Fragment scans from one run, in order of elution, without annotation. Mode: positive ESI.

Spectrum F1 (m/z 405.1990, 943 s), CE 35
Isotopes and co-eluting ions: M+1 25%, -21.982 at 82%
mass,Height
59.9907,15
118.9857,19
167.8213,17
335.1578,40
405.1990,100

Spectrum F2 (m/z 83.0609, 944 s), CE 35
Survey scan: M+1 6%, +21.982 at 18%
mass,Height
56.0501,2
68.2418,2
73.2627,1
83.0610,100

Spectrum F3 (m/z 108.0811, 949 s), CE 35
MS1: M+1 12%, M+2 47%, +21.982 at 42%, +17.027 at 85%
mass,Height
61.9343,2
86.0404,3
108.0812,100

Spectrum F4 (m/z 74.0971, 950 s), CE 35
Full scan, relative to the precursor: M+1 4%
mass,Height
57.0706,1
74.0971,100

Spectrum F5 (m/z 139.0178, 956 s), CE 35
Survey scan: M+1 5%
mass,Height
56.9657,100
95.0248,17
97.0651,13
97.0764,18
98.9847,10
103.0166,12
106.1159,12
121.0399,21
121.1013,16

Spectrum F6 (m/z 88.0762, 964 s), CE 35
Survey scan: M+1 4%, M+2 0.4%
mass,Height
70.0658,17
88.0762,100

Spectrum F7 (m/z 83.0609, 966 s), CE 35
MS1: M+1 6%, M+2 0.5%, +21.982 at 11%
mass,Height
50.6871,1
51.0793,1
53.1014,1
56.0500,2
69.5069,2
72.6185,1
72.6239,2
83.0609,100

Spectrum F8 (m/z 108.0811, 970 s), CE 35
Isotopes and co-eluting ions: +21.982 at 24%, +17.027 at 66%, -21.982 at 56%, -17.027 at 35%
mass,Height
70.0685,2
104.0539,2
108.0811,100

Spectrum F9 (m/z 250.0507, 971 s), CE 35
mass,Height
59.0499,89
103.8790,54
161.0422,54
164.0786,57
173.9834,56
199.9354,100
250.0499,76

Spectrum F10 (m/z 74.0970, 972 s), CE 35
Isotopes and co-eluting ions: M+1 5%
mass,Height
57.0706,1
74.0971,100

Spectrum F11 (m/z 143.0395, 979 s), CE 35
mass,Height
79.0181,4
97.0081,16
100.1127,4
101.0716,8
102.0137,8
102.0219,4
102.0921,4
120.0239,100
125.0712,5
143.0402,11

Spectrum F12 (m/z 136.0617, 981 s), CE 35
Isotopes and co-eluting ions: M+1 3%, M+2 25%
mass,Height
91.0549,3
95.0608,39
121.0891,2
136.0622,100

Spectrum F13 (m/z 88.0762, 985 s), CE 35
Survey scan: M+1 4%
mass,Height
70.0658,18
88.0762,100

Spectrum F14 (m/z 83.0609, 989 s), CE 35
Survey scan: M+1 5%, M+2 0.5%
mass,Height
50.0643,2
50.0938,1
73.5370,1
78.9045,2
83.0610,100

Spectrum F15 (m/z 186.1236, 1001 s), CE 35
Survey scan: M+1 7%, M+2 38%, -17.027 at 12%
mass,Height
81.0707,2
97.8611,1
121.9665,2
123.0810,2
123.1171,2
128.9541,4
140.1181,1
144.9282,3
163.0298,2
186.1245,100

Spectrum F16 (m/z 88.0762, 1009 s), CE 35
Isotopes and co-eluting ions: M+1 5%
mass,Height
70.0658,17
88.0762,100

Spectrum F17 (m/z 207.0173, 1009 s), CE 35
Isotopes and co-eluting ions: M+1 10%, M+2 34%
mass,Height
73.0657,10
100.0249,11
115.9644,100
116.9721,6
118.0351,7
133.9749,47
143.0301,29
156.9910,16
165.1142,25
184.0017,8

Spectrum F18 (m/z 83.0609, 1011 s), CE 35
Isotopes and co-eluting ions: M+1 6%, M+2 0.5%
mass,Height
59.2830,1
60.9519,1
61.4355,1
75.2964,1
83.0610,100

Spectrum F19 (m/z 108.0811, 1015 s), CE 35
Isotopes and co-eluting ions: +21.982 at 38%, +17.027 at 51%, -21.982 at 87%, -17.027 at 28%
mass,Height
94.0516,3
108.0812,100

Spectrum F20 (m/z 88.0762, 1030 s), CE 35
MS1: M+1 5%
mass,Height
70.0658,18
88.0762,100

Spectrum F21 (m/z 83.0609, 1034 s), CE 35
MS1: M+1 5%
mass,Height
55.8955,1
56.0502,2
83.0609,100

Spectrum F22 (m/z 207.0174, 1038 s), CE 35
mass,Height
73.0656,21
100.0247,11
115.9643,100
133.9749,42
142.9754,8
143.0300,34
156.9911,17
165.1133,39
166.0470,7
184.0012,10

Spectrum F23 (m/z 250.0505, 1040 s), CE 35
mass,Height
52.4569,36
58.2818,40
59.0499,56
73.4176,48
77.5063,47
78.5878,41
92.3582,40
156.7356,44
160.9670,100
232.7458,44

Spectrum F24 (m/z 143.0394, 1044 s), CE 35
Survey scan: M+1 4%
mass,Height
72.0817,3
88.0239,3
97.0080,16
100.1127,4
101.0717,7
102.0135,7
102.0552,3
120.0238,100
125.0712,4
143.0397,12

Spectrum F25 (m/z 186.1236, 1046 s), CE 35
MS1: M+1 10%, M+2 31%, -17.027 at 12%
mass,Height
58.9156,1
61.9874,1
81.0709,2
121.9664,2
123.1170,2
128.9542,3
140.1181,2
186.1243,100

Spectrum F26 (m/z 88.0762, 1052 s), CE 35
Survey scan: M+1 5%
mass,Height
70.0658,18
88.0762,100

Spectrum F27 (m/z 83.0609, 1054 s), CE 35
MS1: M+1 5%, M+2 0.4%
mass,Height
51.5518,1
60.1440,1
72.2109,2
83.0610,100

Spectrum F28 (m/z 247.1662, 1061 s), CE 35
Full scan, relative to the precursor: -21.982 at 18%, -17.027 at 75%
mass,Height
61.7580,4
92.7021,6
119.2764,5
124.0872,100
126.4931,5
132.6467,5
139.8759,4
141.2530,5
143.4195,5

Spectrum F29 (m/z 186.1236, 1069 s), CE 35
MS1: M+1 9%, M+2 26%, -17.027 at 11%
mass,Height
81.0706,2
102.0465,1
121.9665,2
123.1171,1
124.9617,1
128.9540,4
151.0749,1
151.1122,1
168.1020,2
186.1245,100

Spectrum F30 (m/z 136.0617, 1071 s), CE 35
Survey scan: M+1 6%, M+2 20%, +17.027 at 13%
mass,Height
91.0547,4
95.0609,32
95.1119,1
119.0350,2
136.0619,100

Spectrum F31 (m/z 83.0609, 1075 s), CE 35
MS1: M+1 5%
mass,Height
51.8270,1
69.8597,1
83.0609,100

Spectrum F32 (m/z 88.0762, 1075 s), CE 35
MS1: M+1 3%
mass,Height
70.0658,17
88.0763,100

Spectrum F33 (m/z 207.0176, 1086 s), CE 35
mass,Height
73.0656,19
89.0601,9
100.0249,14
115.9644,100
124.0875,9
133.9746,34
143.0300,50
156.9911,12
161.0408,9
165.1138,34

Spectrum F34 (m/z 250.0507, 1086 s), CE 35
mass,Height
53.9431,47
59.0500,93
112.9549,65
250.0522,100

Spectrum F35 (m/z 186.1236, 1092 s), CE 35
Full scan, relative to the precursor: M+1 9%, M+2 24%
mass,Height
79.9465,1
81.0706,2
84.0685,1
123.1177,2
128.9539,2
140.1185,2
151.0763,2
168.1023,2
180.7835,1
186.1244,100

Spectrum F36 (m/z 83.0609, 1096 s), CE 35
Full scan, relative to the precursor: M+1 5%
mass,Height
56.0500,1
70.1584,2
73.4923,1
74.8311,1
83.0610,100

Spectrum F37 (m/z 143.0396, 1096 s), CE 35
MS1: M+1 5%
mass,Height
79.0185,4
97.0082,14
100.1129,3
101.0713,4
102.0137,5
120.0239,100
125.0710,4
125.0970,3
126.0914,3
143.0396,11

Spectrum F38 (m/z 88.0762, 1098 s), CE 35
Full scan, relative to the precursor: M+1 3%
mass,Height
70.0658,18
88.0762,100

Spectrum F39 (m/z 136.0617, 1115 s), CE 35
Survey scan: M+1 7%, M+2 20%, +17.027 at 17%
mass,Height
54.0024,1
77.8911,1
91.0549,7
95.0609,30
136.0622,100

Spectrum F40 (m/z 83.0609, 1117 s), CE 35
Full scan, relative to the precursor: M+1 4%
mass,Height
53.7815,1
56.7314,1
57.3864,1
61.2215,1
67.5649,1
83.0609,100

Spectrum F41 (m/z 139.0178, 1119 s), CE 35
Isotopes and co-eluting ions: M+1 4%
mass,Height
56.9656,100
97.0649,12
97.9917,14
116.0023,13
121.0401,12

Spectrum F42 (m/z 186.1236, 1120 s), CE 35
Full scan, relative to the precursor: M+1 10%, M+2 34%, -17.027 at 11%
mass,Height
60.0690,1
67.0548,1
81.0707,2
82.0658,1
116.0835,1
123.1173,3
128.9536,2
151.0764,1
163.0302,1
186.1243,100

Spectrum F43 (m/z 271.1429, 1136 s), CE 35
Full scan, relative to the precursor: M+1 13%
mass,Height
60.0564,8
79.0795,2
171.8819,3
212.0949,100
213.1003,3

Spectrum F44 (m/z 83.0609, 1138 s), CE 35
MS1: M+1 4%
mass,Height
57.6137,1
58.9016,1
78.4542,1
80.9080,1
83.0610,100

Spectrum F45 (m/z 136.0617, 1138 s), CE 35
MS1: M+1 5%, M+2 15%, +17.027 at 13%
mass,Height
91.0548,7
95.0608,27
119.0361,1
136.0622,100

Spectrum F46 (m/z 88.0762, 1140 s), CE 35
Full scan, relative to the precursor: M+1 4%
mass,Height
70.0658,18
88.0762,100

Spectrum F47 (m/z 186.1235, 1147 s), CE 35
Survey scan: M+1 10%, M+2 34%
mass,Height
55.9005,1
81.0705,2
87.9128,1
123.1170,2
128.9534,3
140.1173,1
151.0758,2
170.1191,1
182.8448,1
186.1241,100

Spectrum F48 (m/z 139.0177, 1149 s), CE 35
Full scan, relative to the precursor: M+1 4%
mass,Height
56.9656,100
86.9666,9
95.0248,14
97.0654,18
97.0766,13
110.8930,10
121.0399,22
122.8963,11

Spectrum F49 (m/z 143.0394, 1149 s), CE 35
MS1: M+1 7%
mass,Height
78.9977,3
97.0079,16
100.1128,3
101.0715,4
102.0137,7
102.0225,3
102.0555,4
120.0238,100
125.0711,3
143.0396,11

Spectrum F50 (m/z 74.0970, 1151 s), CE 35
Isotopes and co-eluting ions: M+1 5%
mass,Height
57.0707,1
74.0971,100

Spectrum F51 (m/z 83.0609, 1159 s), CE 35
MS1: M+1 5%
mass,Height
83.0610,100

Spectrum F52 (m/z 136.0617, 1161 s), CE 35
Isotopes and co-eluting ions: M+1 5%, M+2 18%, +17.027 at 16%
mass,Height
79.9437,1
83.9966,1
91.0549,6
95.0609,26
136.0623,100

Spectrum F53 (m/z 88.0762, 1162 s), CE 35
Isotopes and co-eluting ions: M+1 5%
mass,Height
70.0658,18
88.0762,100

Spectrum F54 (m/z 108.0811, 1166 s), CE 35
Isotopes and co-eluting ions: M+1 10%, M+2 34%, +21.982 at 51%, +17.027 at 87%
mass,Height
90.7380,2
91.0546,3
108.0811,100

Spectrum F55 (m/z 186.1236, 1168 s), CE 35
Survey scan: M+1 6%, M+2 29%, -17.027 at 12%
mass,Height
64.9345,1
81.0707,3
121.9672,2
123.1173,2
128.9544,2
151.1120,2
168.1019,2
186.1243,100

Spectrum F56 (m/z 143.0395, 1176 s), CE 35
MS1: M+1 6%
mass,Height
78.9980,2
97.0081,14
100.1130,3
101.0715,2
102.0137,6
102.0224,2
119.9945,2
120.0239,100
125.0713,3
143.0396,11

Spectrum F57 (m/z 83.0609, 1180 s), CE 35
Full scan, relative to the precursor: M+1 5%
mass,Height
58.9483,1
60.6226,1
83.0609,100

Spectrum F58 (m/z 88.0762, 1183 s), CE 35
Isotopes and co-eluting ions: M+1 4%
mass,Height
70.0658,17
88.0762,100

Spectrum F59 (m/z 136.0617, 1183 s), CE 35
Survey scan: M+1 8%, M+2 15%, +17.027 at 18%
mass,Height
91.0548,7
93.0574,2
95.0609,25
136.0621,100

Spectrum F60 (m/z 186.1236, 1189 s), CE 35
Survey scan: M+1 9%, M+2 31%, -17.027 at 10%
mass,Height
81.0705,3
140.1184,2
183.0653,1
186.1244,100

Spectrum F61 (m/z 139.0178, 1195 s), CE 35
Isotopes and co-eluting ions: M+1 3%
mass,Height
56.9656,100
58.9822,9
63.0112,10
97.0763,11
97.9920,12
102.1098,10
116.0256,10
135.0329,12

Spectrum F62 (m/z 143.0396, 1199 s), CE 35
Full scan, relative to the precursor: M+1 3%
mass,Height
54.0660,1
78.9977,3
97.0082,16
101.0716,3
102.0138,6
102.0222,4
102.0551,1
120.0238,100
125.0711,2
143.0399,11

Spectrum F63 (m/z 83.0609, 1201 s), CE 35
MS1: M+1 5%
mass,Height
70.3877,1
73.0959,1
83.0610,100

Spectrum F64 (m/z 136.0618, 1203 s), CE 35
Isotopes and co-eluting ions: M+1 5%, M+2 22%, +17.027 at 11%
mass,Height
91.0549,6
95.0400,1
95.0609,24
136.0622,100

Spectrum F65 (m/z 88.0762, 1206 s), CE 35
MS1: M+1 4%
mass,Height
70.0658,18
88.0762,100

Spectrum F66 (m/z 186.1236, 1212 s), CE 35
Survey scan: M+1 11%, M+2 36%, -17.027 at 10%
mass,Height
70.0733,1
81.0708,2
105.9318,1
109.0647,2
123.1172,3
128.9537,3
144.8347,1
186.1242,100

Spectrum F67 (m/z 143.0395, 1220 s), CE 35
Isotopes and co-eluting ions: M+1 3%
mass,Height
78.9978,3
97.0081,16
100.1126,2
102.0137,7
102.0225,4
120.0238,100
125.0714,3
137.8968,2
139.0542,2
143.0398,12

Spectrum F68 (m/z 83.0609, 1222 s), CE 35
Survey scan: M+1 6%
mass,Height
50.5790,1
56.0502,1
68.3550,1
83.0610,100

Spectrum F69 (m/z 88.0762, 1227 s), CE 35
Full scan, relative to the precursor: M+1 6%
mass,Height
70.0658,17
88.0763,100

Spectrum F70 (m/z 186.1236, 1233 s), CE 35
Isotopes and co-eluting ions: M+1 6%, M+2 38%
mass,Height
56.9152,1
81.0703,2
122.0964,2
123.1174,5
151.0758,2
162.1780,2
170.1180,2
186.1244,100

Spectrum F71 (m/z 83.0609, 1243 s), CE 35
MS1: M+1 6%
mass,Height
69.9638,1
83.0609,100

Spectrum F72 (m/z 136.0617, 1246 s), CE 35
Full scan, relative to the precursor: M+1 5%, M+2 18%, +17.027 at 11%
mass,Height
62.9683,1
65.9999,2
91.0549,7
95.0608,21
136.0622,100

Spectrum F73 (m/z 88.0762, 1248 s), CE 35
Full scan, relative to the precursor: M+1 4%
mass,Height
70.0658,17
88.0762,100

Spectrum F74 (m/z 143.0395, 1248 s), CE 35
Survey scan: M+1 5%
mass,Height
78.9980,4
97.0080,17
100.1129,2
102.0133,7
102.0225,3
102.0561,1
120.0238,100
125.0723,3
139.0551,1
143.0396,9

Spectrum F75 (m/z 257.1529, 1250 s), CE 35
mass,Height
60.9452,3
77.0452,3
90.0922,4
212.0951,100

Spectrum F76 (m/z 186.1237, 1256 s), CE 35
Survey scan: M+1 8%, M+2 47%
mass,Height
81.0706,3
123.1172,3
128.9538,2
132.0389,1
140.1186,2
186.1243,100

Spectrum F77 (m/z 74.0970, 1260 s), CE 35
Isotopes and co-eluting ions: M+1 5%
mass,Height
57.0707,1
74.0971,100

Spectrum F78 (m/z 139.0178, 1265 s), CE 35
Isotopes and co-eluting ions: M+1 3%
mass,Height
56.0585,9
56.9656,100
67.9245,9
98.0974,11
121.0403,15

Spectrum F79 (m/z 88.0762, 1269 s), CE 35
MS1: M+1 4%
mass,Height
70.0658,17
88.0763,100

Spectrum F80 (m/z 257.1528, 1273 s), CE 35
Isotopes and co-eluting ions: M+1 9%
mass,Height
56.9194,3
81.9445,4
97.0660,4
124.8978,5
192.9574,8
212.0950,100
212.1150,6

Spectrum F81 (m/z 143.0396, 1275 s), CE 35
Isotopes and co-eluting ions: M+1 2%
mass,Height
78.9977,2
79.0185,2
85.0654,2
97.0080,16
102.0132,9
102.0226,4
120.0238,100
132.0536,1
139.0557,1
143.0398,11

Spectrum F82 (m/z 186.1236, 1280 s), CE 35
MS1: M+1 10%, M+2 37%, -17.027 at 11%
mass,Height
81.0704,2
123.0809,2
123.1170,4
124.9917,2
128.9542,3
140.1178,1
151.0759,2
186.1243,100

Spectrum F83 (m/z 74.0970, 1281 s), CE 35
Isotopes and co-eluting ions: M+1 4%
mass,Height
57.0707,1
74.0971,100

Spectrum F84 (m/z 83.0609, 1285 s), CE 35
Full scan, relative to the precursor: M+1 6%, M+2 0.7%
mass,Height
54.4882,1
55.0311,1
55.0567,1
60.6597,1
61.7092,1
66.6716,1
83.0609,100

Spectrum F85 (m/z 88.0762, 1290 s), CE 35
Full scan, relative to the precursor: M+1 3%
mass,Height
70.0658,18
88.0762,100

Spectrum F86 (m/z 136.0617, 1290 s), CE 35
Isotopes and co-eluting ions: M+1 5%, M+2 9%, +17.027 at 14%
mass,Height
91.0547,11
91.9122,2
95.0608,18
136.0621,100

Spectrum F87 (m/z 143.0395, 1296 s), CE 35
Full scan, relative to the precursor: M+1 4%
mass,Height
78.9978,3
79.0182,1
97.0080,17
101.0715,2
102.0136,7
102.0220,2
120.0238,100
125.0714,3
139.0547,2
143.0395,11

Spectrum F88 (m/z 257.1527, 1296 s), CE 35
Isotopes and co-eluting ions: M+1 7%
mass,Height
174.9481,4
194.1181,5
212.0950,100
234.9532,6

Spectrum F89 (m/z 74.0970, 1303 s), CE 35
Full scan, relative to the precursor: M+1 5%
mass,Height
57.0707,1
74.0971,100

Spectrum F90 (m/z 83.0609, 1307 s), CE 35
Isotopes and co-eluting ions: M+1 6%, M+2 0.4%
mass,Height
54.5242,1
56.0501,1
57.2294,1
57.2928,1
80.4711,1
83.0610,100

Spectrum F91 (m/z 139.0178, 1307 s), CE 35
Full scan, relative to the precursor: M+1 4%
mass,Height
56.9656,100
64.9867,8
97.0655,19
107.0807,9
121.1018,10

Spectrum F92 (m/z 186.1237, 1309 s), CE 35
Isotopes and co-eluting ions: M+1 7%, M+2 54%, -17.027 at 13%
mass,Height
51.9480,1
64.0068,1
65.8884,1
68.9831,2
70.8996,1
81.0704,2
85.0651,1
123.1170,3
186.1242,100

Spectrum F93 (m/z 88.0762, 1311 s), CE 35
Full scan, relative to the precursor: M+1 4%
mass,Height
58.0658,1
70.0658,18
88.0762,100

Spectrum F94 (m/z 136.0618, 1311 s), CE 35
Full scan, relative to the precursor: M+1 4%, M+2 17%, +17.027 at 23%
mass,Height
91.0549,7
95.0607,15
105.0488,1
136.0622,100

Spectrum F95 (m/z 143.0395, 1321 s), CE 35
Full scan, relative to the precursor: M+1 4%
mass,Height
78.9977,2
79.0187,2
88.0238,1
97.0081,15
102.0134,6
102.0224,3
102.0921,2
120.0239,100
125.0974,1
143.0395,9

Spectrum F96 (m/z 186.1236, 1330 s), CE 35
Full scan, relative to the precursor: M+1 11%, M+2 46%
mass,Height
81.0705,3
93.8746,2
123.0811,2
128.9546,3
130.8947,2
140.0125,2
165.9494,2
170.9094,2
186.1244,100

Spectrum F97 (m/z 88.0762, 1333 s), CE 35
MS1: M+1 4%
mass,Height
58.0658,1
70.0658,18
88.0763,100

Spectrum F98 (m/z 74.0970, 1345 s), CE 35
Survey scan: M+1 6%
mass,Height
57.0707,1
74.0971,100

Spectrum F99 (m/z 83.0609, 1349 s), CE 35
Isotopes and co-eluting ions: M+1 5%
mass,Height
59.0188,1
67.0348,1
83.0610,100

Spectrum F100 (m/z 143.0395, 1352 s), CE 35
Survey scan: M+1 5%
mass,Height
78.9975,3
97.0081,17
101.0711,1
102.0135,7
102.0226,4
120.0238,100
125.0713,2
143.0393,11

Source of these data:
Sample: blank or medium control
